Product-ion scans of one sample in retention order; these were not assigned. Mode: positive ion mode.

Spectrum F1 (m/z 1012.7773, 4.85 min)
198.9602:3;
226.9517:28;
242.9253:4;
284.9562:5;
394.9313:3;
550.8535:3;
566.8871:4;
575.5099:5;
575.5165:3;
1012.7752:100

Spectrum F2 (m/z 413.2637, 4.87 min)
194.9364:58;
196.0066:74;
220.9313:62;
285.1453:77;
288.9457:67;
343.1361:70;
345.9355:51;
361.9659:44;
387.9832:100;
411.1918:52

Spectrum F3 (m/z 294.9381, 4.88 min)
196.9163:18;
214.9316:20;
218.9381:22;
221.1384:20;
226.9525:100;
227.9719:20;
241.8816:18;
253.8808:20;
258.2041:18;
293.1077:29

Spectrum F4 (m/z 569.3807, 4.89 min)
198.9550:15;
225.0520:14;
226.9509:100;
226.9696:40;
294.9391:18;
363.9406:13;
364.9856:12;
371.2314:25;
430.9089:22;
569.3874:98

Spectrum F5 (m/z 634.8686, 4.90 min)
225.0543:14;
226.9501:100;
268.9108:10;
284.9518:11;
362.9261:40;
362.9425:18;
430.9175:47;
438.8868:10;
454.8968:12;
523.8226:10

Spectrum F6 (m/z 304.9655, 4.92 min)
200.9733:21;
208.8905:24;
214.0707:22;
214.0908:23;
238.9077:27;
245.1174:100;
245.1313:51;
264.9730:22;
303.1381:23;
303.1941:22

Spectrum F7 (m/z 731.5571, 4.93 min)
198.9561:26;
226.9506:70;
242.9249:13;
362.9324:17;
370.9086:13;
433.3010:13;
713.5484:38;
714.5428:38;
714.6077:11;
731.5674:100

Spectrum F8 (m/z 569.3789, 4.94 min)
200.9584:10;
226.9511:100;
228.9506:12;
361.0302:11;
362.9248:27;
371.2285:25;
372.2384:11;
403.8876:15;
498.8266:12;
569.3793:81

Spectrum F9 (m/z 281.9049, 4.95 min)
198.0472:19;
199.0573:15;
217.0125:13;
219.1352:12;
220.0403:12;
230.0429:13;
235.1698:15;
248.0679:12;
280.0982:100;
280.1913:12

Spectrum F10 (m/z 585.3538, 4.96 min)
198.9566:26;
220.9368:32;
226.9519:100;
242.9202:40;
313.2707:24;
371.2217:27;
382.9250:29;
472.8918:27;
492.8770:23;
585.3510:26

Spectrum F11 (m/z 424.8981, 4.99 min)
195.1271:21;
220.9344:75;
226.9506:14;
232.9071:15;
239.1502:77;
240.1468:16;
245.1210:59;
245.1415:21;
288.9202:100;
407.3336:14

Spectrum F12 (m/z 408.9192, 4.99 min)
195.1244:100;
200.9994:9;
225.0497:11;
226.9489:12;
226.9630:9;
272.9472:41;
281.8983:10;
300.9073:13;
357.2516:9;
404.9839:9
